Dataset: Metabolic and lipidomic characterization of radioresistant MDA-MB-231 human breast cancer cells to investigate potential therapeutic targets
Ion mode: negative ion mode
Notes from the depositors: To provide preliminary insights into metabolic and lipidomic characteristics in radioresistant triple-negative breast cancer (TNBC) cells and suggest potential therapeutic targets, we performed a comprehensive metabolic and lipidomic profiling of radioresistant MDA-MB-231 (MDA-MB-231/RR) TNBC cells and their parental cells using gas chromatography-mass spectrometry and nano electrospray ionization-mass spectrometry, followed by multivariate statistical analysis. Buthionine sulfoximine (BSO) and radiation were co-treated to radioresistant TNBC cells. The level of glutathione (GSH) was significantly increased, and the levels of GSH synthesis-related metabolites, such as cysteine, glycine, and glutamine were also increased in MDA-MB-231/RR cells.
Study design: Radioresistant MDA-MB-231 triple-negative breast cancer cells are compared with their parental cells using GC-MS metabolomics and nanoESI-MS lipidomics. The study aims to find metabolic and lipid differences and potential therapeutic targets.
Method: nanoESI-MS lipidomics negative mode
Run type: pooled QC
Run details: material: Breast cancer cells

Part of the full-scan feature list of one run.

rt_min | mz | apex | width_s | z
0.40 | 578.6 | 3.0e3 | 2 | -
0.40 | 831.5 | 3.0e3 | 7 | -
0.40 | 745.5 | 3.0e3 | 2 | -
0.40 | 1064.9 | 2.8e3 | 13 | -
0.40 | 533.1 | 2.8e3 | 5 | -
0.40 | 1069.1 | 2.4e3 | 4 | -
0.40 | 820.4 | 2.3e3 | 2 | -
0.40 | 718.6 | 4.6e3 | 4 | -
0.40 | 819.1 | 2.2e3 | 1 | -
0.40 | 569.0 | 2.2e3 | 2 | -
0.40 | 608.7 | 5.1e3 | 1 | -
0.40 | 608.2 | 4.8e3 | 1 | -
0.40 | 783.9 | 3.5e3 | 6 | -
0.40 | 581.6 | 3.0e3 | 6 | -
0.40 | 844.4 | 2.9e3 | 6 | -
0.41 | 593.6 | 5.1e3 | 1 | -
0.41 | 613.0 | 4.8e3 | 8 | -
0.41 | 592.3 | 4.1e3 | 1 | -
0.41 | 776.5 | 3.4e3 | 8 | -
0.41 | 888.8 | 3.0e3 | 2 | -
0.41 | 831.7 | 2.9e3 | 1 | -
0.41 | 832.4 | 2.6e3 | 6 | -
0.41 | 597.2 | 3.9e3 | 11 | -
0.41 | 861.6 | 3.8e3 | 6 | 1
0.41 | 865.5 | 2.3e3 | 8 | -
0.41 | 793.4 | 2.2e3 | 6 | -
0.41 | 539.1 | 5.5e3 | 10 | -
0.41 | 595.0 | 4.7e3 | 2 | -
0.41 | 835.6 | 4.7e3 | 4 | -
0.41 | 809.6 | 3.7e3 | 8 | -
0.41 | 615.2 | 3.6e3 | 11 | -
0.41 | 511.4 | 3.5e3 | 1 | -
0.41 | 596.8 | 3.2e3 | 3 | -
0.41 | 1064.9 | 2.6e3 | 4 | -
0.41 | 634.1 | 2.6e3 | 8 | -
0.41 | 548.1 | 2.3e3 | 5 | -
0.41 | 761.3 | 5.8e3 | 5 | -
0.41 | 539.4 | 4.5e3 | 2 | -
0.41 | 552.1 | 3.8e3 | 10 | -
0.41 | 576.1 | 3.6e3 | 5 | -
0.41 | 790.0 | 3.5e3 | 4 | -
0.41 | 640.0 | 3.0e3 | 11 | -
0.41 | 632.4 | 3.0e3 | 11 | -
0.41 | 577.2 | 2.8e3 | 2 | -
0.41 | 1042.8 | 2.5e3 | 1 | -
0.41 | 507.0 | 2.3e3 | 12 | -
0.41 | 716.6 | 2.2e3 | 3 | -
0.42 | 566.6 | 4.6e3 | 2 | -
0.42 | 818.5 | 4.6e3 | 5 | -
0.42 | 611.6 | 4.1e3 | 5 | -
0.42 | 889.6 | 2.8e3 | 20 | -
0.42 | 649.1 | 2.2e3 | 5 | -
0.42 | 806.6 | 3.5e3 | 10 | -
0.42 | 864.6 | 3.2e3 | 5 | -
0.42 | 549.1 | 2.9e3 | 11 | -
0.42 | 550.8 | 2.8e3 | 3 | -
0.42 | 642.0 | 2.2e3 | 14 | -
0.42 | 596.4 | 5.4e3 | 2 | -
0.42 | 790.4 | 4.8e3 | 7 | -
0.42 | 1014.6 | 2.3e3 | 4 | -
0.42 | 608.7 | 5.9e3 | 19 | -
0.42 | 1062.8 | 2.5e3 | 8 | -
0.42 | 590.0 | 4.0e3 | 7 | -
0.42 | 759.0 | 3.9e3 | 7 | -
0.42 | 836.8 | 3.2e3 | 1 | -
0.42 | 1042.6 | 3.1e3 | 3 | -
0.42 | 509.6 | 3.0e3 | 1 | -
0.42 | 1012.6 | 3.0e3 | 7 | -
0.42 | 1038.8 | 2.7e3 | 13 | -
0.42 | 820.4 | 2.3e3 | 5 | -
0.43 | 509.1 | 5.5e3 | 10 | -
0.43 | 748.5 | 5.2e3 | 7 | -
0.43 | 612.4 | 5.2e3 | 23 | -
0.43 | 632.9 | 3.3e3 | 4 | -
0.43 | 569.1 | 2.9e3 | 9 | -
0.43 | 666.1 | 2.3e3 | 2 | -
0.43 | 583.6 | 5.3e3 | 7 | -
0.43 | 863.6 | 4.8e3 | 5 | -
0.43 | 750.5 | 3.1e3 | 5 | -
0.43 | 883.5 | 2.6e3 | 8 | -
0.43 | 840.4 | 2.3e3 | 2 | -
0.43 | 1069.4 | 2.3e3 | 4 | -
0.43 | 693.5 | 2.2e3 | 2 | -
0.43 | 614.2 | 4.2e3 | 3 | -
0.43 | 557.2 | 4.0e3 | 8 | -
0.43 | 617.1 | 3.1e3 | 9 | -
0.43 | 568.1 | 5.0e3 | 3 | -
0.43 | 808.7 | 4.8e3 | 4 | -
0.43 | 807.0 | 4.1e3 | 6 | -
0.43 | 580.5 | 3.7e3 | 2 | -
0.43 | 784.5 | 3.1e3 | 4 | -
0.43 | 533.8 | 2.7e3 | 10 | -
0.43 | 819.4 | 3.3e3 | 5 | -
0.43 | 889.7 | 3.3e3 | 2 | -
0.43 | 590.4 | 3.0e3 | 1 | -
0.43 | 1063.7 | 2.9e3 | 5 | -
0.43 | 810.6 | 2.6e3 | 5 | 1
0.43 | 599.1 | 2.6e3 | 1 | -
0.44 | 593.5 | 3.9e3 | 3 | -
0.44 | 722.5 | 3.3e3 | 10 | -
0.44 | 600.2 | 3.1e3 | 5 | -
0.44 | 886.9 | 2.9e3 | 2 | -
0.44 | 638.1 | 2.5e3 | 10 | -
0.44 | 635.0 | 2.3e3 | 11 | -
0.44 | 614.6 | 2.2e3 | 1 | -
0.44 | 568.1 | 5.5e3 | 5 | -
0.44 | 538.4 | 4.8e3 | 13 | -
0.44 | 613.3 | 3.8e3 | 2 | -
0.44 | 551.4 | 3.4e3 | 2 | -
0.44 | 833.2 | 2.6e3 | 7 | -
0.44 | 550.8 | 2.5e3 | 2 | -
0.44 | 1065.2 | 2.4e3 | 1 | -
0.44 | 790.9 | 2.3e3 | 2 | -
0.44 | 764.4 | 2.2e3 | 6 | -
0.44 | 616.0 | 5.5e3 | 7 | -
0.44 | 718.6 | 5.3e3 | 4 | -
0.44 | 509.0 | 4.7e3 | 4 | -
0.44 | 758.9 | 3.5e3 | 7 | -
0.44 | 774.4 | 3.0e3 | 6 | -
0.44 | 560.6 | 5.3e3 | 2 | -
0.44 | 512.1 | 2.7e3 | 5 | -
0.44 | 792.5 | 2.4e3 | 7 | -
0.44 | 1095.6 | 2.3e3 | 6 | -
0.45 | 578.1 | 5.6e3 | 11 | -
0.45 | 762.3 | 3.5e3 | 16 | -
0.45 | 766.5 | 2.9e3 | 4 | 1
0.45 | 816.5 | 2.5e3 | 5 | -
0.45 | 590.9 | 2.5e3 | 5 | -
0.45 | 1037.6 | 2.4e3 | 5 | -
0.45 | 721.6 | 2.3e3 | 5 | -
0.45 | 576.1 | 4.1e3 | 7 | -
0.45 | 775.5 | 3.5e3 | 7 | -
0.45 | 533.0 | 3.2e3 | 5 | -
0.45 | 757.6 | 2.8e3 | 4 | -
0.45 | 1038.6 | 2.5e3 | 3 | -
0.45 | 592.2 | 5.7e3 | 4 | -
0.45 | 591.2 | 3.5e3 | 9 | -
0.45 | 558.1 | 3.5e3 | 7 | -
0.45 | 589.4 | 3.2e3 | 4 | -
0.45 | 784.7 | 3.1e3 | 2 | -
0.45 | 642.2 | 2.6e3 | 8 | -
0.45 | 623.0 | 2.5e3 | 16 | -
0.45 | 1042.7 | 2.2e3 | 2 | -
0.45 | 559.8 | 4.7e3 | 6 | -
0.45 | 805.5 | 3.8e3 | 7 | -
0.45 | 598.2 | 2.9e3 | 9 | -
0.45 | 551.8 | 2.6e3 | 6 | -
0.45 | 580.0 | 2.5e3 | 1 | -
0.45 | 648.2 | 2.4e3 | 9 | -
0.45 | 648.7 | 2.3e3 | 10 | -
0.45 | 1062.5 | 2.3e3 | 7 | -
0.45 | 511.0 | 4.9e3 | 3 | -
0.45 | 888.6 | 3.5e3 | 4 | -
0.45 | 550.0 | 3.5e3 | 5 | -
0.45 | 591.6 | 2.9e3 | 2 | -
0.45 | 636.0 | 2.3e3 | 4 | -
0.45 | 811.4 | 2.2e3 | 7 | -
0.46 | 583.2 | 5.2e3 | 2 | -
0.46 | 835.5 | 4.9e3 | 1 | 1
0.46 | 538.5 | 4.2e3 | 2 | -
0.46 | 749.5 | 3.4e3 | 6 | -
0.46 | 791.4 | 2.5e3 | 7 | -
0.46 | 625.8 | 2.5e3 | 4 | -
0.46 | 776.3 | 2.5e3 | 3 | -
0.46 | 641.0 | 2.4e3 | 14 | -
0.46 | 745.5 | 2.2e3 | 6 | -
0.46 | 582.4 | 5.8e3 | 2 | -
0.46 | 747.7 | 5.2e3 | 2 | -
0.46 | 1040.7 | 3.4e3 | 16 | -
0.46 | 595.7 | 3.0e3 | 1 | -
0.46 | 569.1 | 2.9e3 | 5 | -
0.46 | 1064.5 | 2.9e3 | 4 | -
0.46 | 624.3 | 2.8e3 | 4 | -
0.46 | 510.1 | 2.8e3 | 7 | -
0.46 | 623.4 | 2.7e3 | 1 | -
0.46 | 1063.4 | 2.5e3 | 13 | -
0.46 | 548.8 | 2.4e3 | 3 | -
0.46 | 746.5 | 2.4e3 | 6 | -
0.46 | 886.5 | 5.5e3 | 4 | -
0.46 | 593.1 | 3.4e3 | 8 | -
0.46 | 1068.6 | 3.2e3 | 4 | -
0.46 | 766.6 | 2.6e3 | 6 | -
0.46 | 619.0 | 2.3e3 | 5 | -
0.46 | 1090.3 | 2.3e3 | 3 | -
0.46 | 733.6 | 2.2e3 | 1 | -
0.46 | 818.4 | 5.2e3 | 3 | -
0.46 | 883.6 | 3.8e3 | 3 | -
0.46 | 581.0 | 3.0e3 | 15 | -
0.46 | 606.1 | 2.9e3 | 3 | -
0.46 | 606.8 | 5.0e3 | 8 | -
0.46 | 607.2 | 4.1e3 | 4 | -
0.46 | 557.9 | 3.0e3 | 4 | -
0.46 | 630.9 | 2.9e3 | 6 | -
0.46 | 599.1 | 2.4e3 | 8 | -
0.47 | 750.6 | 2.6e3 | 3 | -
0.47 | 806.0 | 2.6e3 | 5 | -
0.47 | 887.6 | 5.7e3 | 4 | -
0.47 | 578.2 | 5.3e3 | 2 | -
0.47 | 577.8 | 4.7e3 | 2 | 1
0.47 | 805.7 | 3.8e3 | 4 | -
0.47 | 1068.3 | 2.7e3 | 2 | -
0.47 | 1063.2 | 2.6e3 | 1 | -
0.47 | 861.7 | 2.5e3 | 1 | -
0.47 | 1060.4 | 2.2e3 | 9 | -
0.47 | 594.8 | 4.8e3 | 2 | -
0.47 | 540.1 | 3.1e3 | 6 | -
0.47 | 862.6 | 2.7e3 | 5 | -
0.47 | 1066.5 | 2.6e3 | 2 | -
0.47 | 837.5 | 2.6e3 | 7 | 1
0.47 | 722.6 | 2.5e3 | 1 | -
0.47 | 644.0 | 2.3e3 | 11 | -
0.47 | 846.4 | 2.3e3 | 6 | -
0.47 | 1086.3 | 2.2e3 | 1 | -
0.47 | 549.4 | 2.2e3 | 1 | -
0.47 | 592.1 | 5.2e3 | 5 | -
0.47 | 809.6 | 3.7e3 | 9 | -
0.47 | 746.5 | 3.1e3 | 6 | -
0.47 | 783.6 | 3.0e3 | 3 | -
0.47 | 719.6 | 2.9e3 | 5 | -
0.48 | 600.2 | 3.3e3 | 5 | -
0.48 | 792.4 | 2.4e3 | 3 | -
0.48 | 590.1 | 3.7e3 | 8 | -
0.48 | 861.6 | 3.7e3 | 4 | -
0.48 | 534.4 | 3.0e3 | 1 | -
0.48 | 1040.6 | 2.6e3 | 2 | 1
0.48 | 816.4 | 2.2e3 | 8 | -
0.48 | 785.2 | 5.7e3 | 3 | -
0.48 | 757.6 | 3.7e3 | 4 | -
0.48 | 804.5 | 2.8e3 | 7 | -
0.48 | 791.4 | 2.7e3 | 8 | -
0.48 | 592.8 | 2.2e3 | 1 | -
0.48 | 580.2 | 4.4e3 | 5 | -
0.48 | 832.2 | 3.3e3 | 13 | -
0.48 | 819.4 | 3.3e3 | 4 | -
0.48 | 812.4 | 2.9e3 | 6 | -
0.48 | 886.9 | 2.5e3 | 1 | -
0.48 | 642.0 | 2.3e3 | 3 | -
0.48 | 764.5 | 2.3e3 | 9 | -
0.48 | 746.6 | 2.4e3 | 1 | -
0.48 | 773.4 | 2.3e3 | 4 | -
0.48 | 539.7 | 2.2e3 | 4 | -
0.49 | 590.1 | 4.7e3 | 7 | -
0.49 | 758.5 | 4.1e3 | 8 | -
0.49 | 597.2 | 3.6e3 | 8 | -
0.49 | 507.2 | 2.6e3 | 2 | -
0.49 | 789.9 | 3.9e3 | 4 | -
0.49 | 551.0 | 3.2e3 | 12 | -
0.49 | 626.2 | 2.8e3 | 4 | -
0.49 | 1037.4 | 2.6e3 | 4 | 1
0.49 | 598.9 | 2.4e3 | 11 | -
0.49 | 890.5 | 2.2e3 | 2 | -
0.49 | 509.1 | 5.1e3 | 15 | -
0.49 | 612.4 | 4.0e3 | 6 | -
0.49 | 588.4 | 3.5e3 | 6 | -
0.49 | 614.2 | 3.3e3 | 5 | -
0.49 | 578.6 | 3.0e3 | 3 | -
0.49 | 844.4 | 2.6e3 | 6 | -
0.49 | 883.5 | 2.5e3 | 1 | -
0.49 | 782.5 | 2.2e3 | 1 | -
0.49 | 632.5 | 3.5e3 | 13 | -
0.49 | 1038.5 | 2.7e3 | 16 | -
0.49 | 792.6 | 2.4e3 | 2 | -
0.49 | 595.2 | 5.8e3 | 9 | -
0.49 | 818.4 | 5.1e3 | 5 | -
0.49 | 511.1 | 4.6e3 | 10 | 1
0.49 | 549.9 | 3.2e3 | 2 | -
0.49 | 579.1 | 3.0e3 | 8 | -
0.49 | 581.8 | 2.9e3 | 2 | -
0.49 | 484.4 | 2.5e3 | 2 | -
0.49 | 820.5 | 2.3e3 | 5 | -
0.50 | 759.4 | 4.8e3 | 5 | -
0.50 | 508.8 | 4.0e3 | 2 | -
0.50 | 1066.7 | 3.5e3 | 2 | -
0.50 | 783.1 | 2.5e3 | 5 | -
0.50 | 837.6 | 2.4e3 | 6 | -
0.50 | 750.8 | 2.2e3 | 1 | -
0.50 | 644.3 | 2.2e3 | 4 | -
0.50 | 567.1 | 5.4e3 | 7 | -
0.50 | 635.0 | 2.5e3 | 8 | -
0.50 | 511.5 | 2.4e3 | 1 | -
0.50 | 816.2 | 2.3e3 | 1 | -
0.50 | 837.8 | 2.3e3 | 2 | -
0.50 | 596.2 | 5.7e3 | 5 | -
0.50 | 886.6 | 5.6e3 | 5 | -
0.50 | 606.3 | 3.9e3 | 4 | -
0.50 | 580.0 | 3.4e3 | 1 | -
0.50 | 834.1 | 3.2e3 | 15 | -
0.50 | 613.8 | 3.5e3 | 7 | -
0.50 | 593.4 | 3.5e3 | 3 | -
0.50 | 719.5 | 3.5e3 | 4 | -
0.50 | 750.5 | 2.9e3 | 1 | -
0.50 | 549.2 | 2.7e3 | 10 | -
0.50 | 766.5 | 2.6e3 | 4 | -
0.50 | 1042.8 | 2.3e3 | 2 | 1
0.51 | 608.0 | 5.4e3 | 9 | -
0.51 | 587.9 | 5.0e3 | 11 | -
0.51 | 557.0 | 4.4e3 | 12 | -
0.51 | 558.2 | 3.9e3 | 8 | -
0.51 | 510.9 | 3.9e3 | 6 | -
0.51 | 589.0 | 3.7e3 | 8 | -
0.51 | 774.5 | 3.2e3 | 5 | -
0.51 | 632.9 | 3.0e3 | 12 | -
0.51 | 617.3 | 2.9e3 | 6 | -
0.51 | 613.6 | 2.8e3 | 2 | -
0.51 | 749.6 | 2.6e3 | 8 | -
0.51 | 748.2 | 2.4e3 | 1 | -
0.51 | 1064.0 | 2.2e3 | 2 | -
0.51 | 612.1 | 4.8e3 | 2 | -
0.51 | 774.7 | 2.8e3 | 1 | -
0.51 | 551.4 | 2.6e3 | 1 | -
0.51 | 608.7 | 5.8e3 | 4 | -
0.51 | 538.8 | 4.8e3 | 2 | -
0.51 | 844.6 | 2.4e3 | 1 | -
0.51 | 809.3 | 3.9e3 | 5 | -
0.51 | 1086.5 | 2.9e3 | 10 | -
0.51 | 750.5 | 2.8e3 | 3 | -
0.51 | 556.4 | 2.7e3 | 7 | -
0.51 | 746.5 | 2.5e3 | 5 | -
0.51 | 807.1 | 4.6e3 | 4 | -
0.51 | 556.9 | 4.1e3 | 11 | -
0.51 | 532.8 | 2.5e3 | 6 | -
0.51 | 523.1 | 2.2e3 | 6 | -
0.52 | 595.2 | 4.9e3 | 10 | -
0.52 | 592.2 | 4.6e3 | 3 | -
0.52 | 569.2 | 3.8e3 | 7 | -
0.52 | 576.0 | 3.4e3 | 3 | -
0.52 | 600.1 | 3.2e3 | 7 | -
0.52 | 630.7 | 2.9e3 | 21 | -
0.52 | 642.1 | 2.7e3 | 6 | -
0.52 | 618.3 | 2.6e3 | 2 | -
0.52 | 605.0 | 2.3e3 | 8 | -
0.52 | 835.6 | 4.8e3 | 4 | -
0.52 | 538.0 | 4.8e3 | 7 | -
0.52 | 861.5 | 3.6e3 | 5 | 1
0.52 | 593.2 | 2.9e3 | 4 | -
0.52 | 550.5 | 2.8e3 | 3 | -
0.52 | 821.4 | 2.2e3 | 3 | -
0.52 | 609.8 | 6.0e3 | 7 | -
0.52 | 580.2 | 3.7e3 | 2 | -
0.52 | 861.6 | 3.7e3 | 4 | -
0.52 | 833.9 | 3.0e3 | 17 | -
0.52 | 1037.7 | 2.3e3 | 6 | -
0.52 | 582.1 | 4.6e3 | 4 | -
0.52 | 560.4 | 3.9e3 | 2 | -
0.52 | 864.6 | 3.7e3 | 9 | -
0.52 | 886.8 | 3.4e3 | 2 | -
0.52 | 551.3 | 3.2e3 | 5 | -
0.52 | 789.5 | 5.7e3 | 7 | -
0.52 | 883.7 | 2.7e3 | 5 | -
0.52 | 1060.4 | 2.3e3 | 7 | -
0.53 | 1067.5 | 3.4e3 | 6 | -
0.53 | 810.4 | 2.9e3 | 6 | -
0.53 | 630.2 | 2.8e3 | 2 | -
0.53 | 533.1 | 2.7e3 | 4 | -
0.53 | 757.3 | 2.3e3 | 3 | -
0.53 | 618.1 | 3.2e3 | 12 | -
0.53 | 567.7 | 3.2e3 | 2 | -
0.53 | 844.5 | 2.4e3 | 3 | -
0.53 | 1038.2 | 2.3e3 | 4 | 1
0.53 | 808.1 | 5.2e3 | 3 | -
0.53 | 749.5 | 3.1e3 | 4 | -
0.53 | 757.6 | 2.8e3 | 5 | -
0.53 | 722.6 | 2.8e3 | 4 | -
0.53 | 832.7 | 2.5e3 | 12 | -
0.53 | 862.5 | 2.4e3 | 10 | -
0.53 | 484.1 | 2.2e3 | 4 | -
0.53 | 819.4 | 3.7e3 | 7 | -
0.53 | 640.9 | 2.3e3 | 17 | -
0.53 | 601.1 | 2.2e3 | 1 | -
0.53 | 1063.7 | 2.2e3 | 5 | -
0.54 | 576.0 | 4.1e3 | 7 | -
0.54 | 577.6 | 3.7e3 | 2 | -
0.54 | 550.1 | 3.7e3 | 6 | -
0.54 | 632.2 | 3.3e3 | 16 | -
0.54 | 622.1 | 2.2e3 | 14 | -
0.54 | 807.3 | 5.7e3 | 2 | -
0.54 | 887.6 | 5.3e3 | 3 | -
0.54 | 631.9 | 3.1e3 | 7 | -
0.54 | 548.9 | 2.4e3 | 6 | -
0.54 | 832.0 | 2.4e3 | 8 | -
0.54 | 836.8 | 2.3e3 | 1 | -
0.54 | 567.9 | 5.0e3 | 1 | -
0.54 | 550.2 | 4.4e3 | 6 | -
0.54 | 719.6 | 3.0e3 | 4 | -
0.54 | 1064.5 | 2.9e3 | 15 | -
0.54 | 1062.9 | 2.8e3 | 8 | -
0.54 | 598.3 | 2.7e3 | 2 | -
0.54 | 583.6 | 5.7e3 | 4 | -
0.54 | 560.1 | 4.8e3 | 15 | -
0.54 | 592.3 | 4.3e3 | 5 | -
0.54 | 577.8 | 4.3e3 | 2 | -
0.54 | 589.0 | 3.2e3 | 9 | -
0.54 | 1067.8 | 3.1e3 | 3 | -
0.54 | 783.6 | 2.8e3 | 3 | -
0.54 | 625.7 | 2.2e3 | 2 | -
0.54 | 631.2 | 3.7e3 | 2 | -
0.54 | 569.3 | 2.7e3 | 9 | 1
0.54 | 606.0 | 2.6e3 | 5 | -
0.54 | 820.4 | 2.5e3 | 8 | -
0.54 | 1042.4 | 2.4e3 | 6 | -
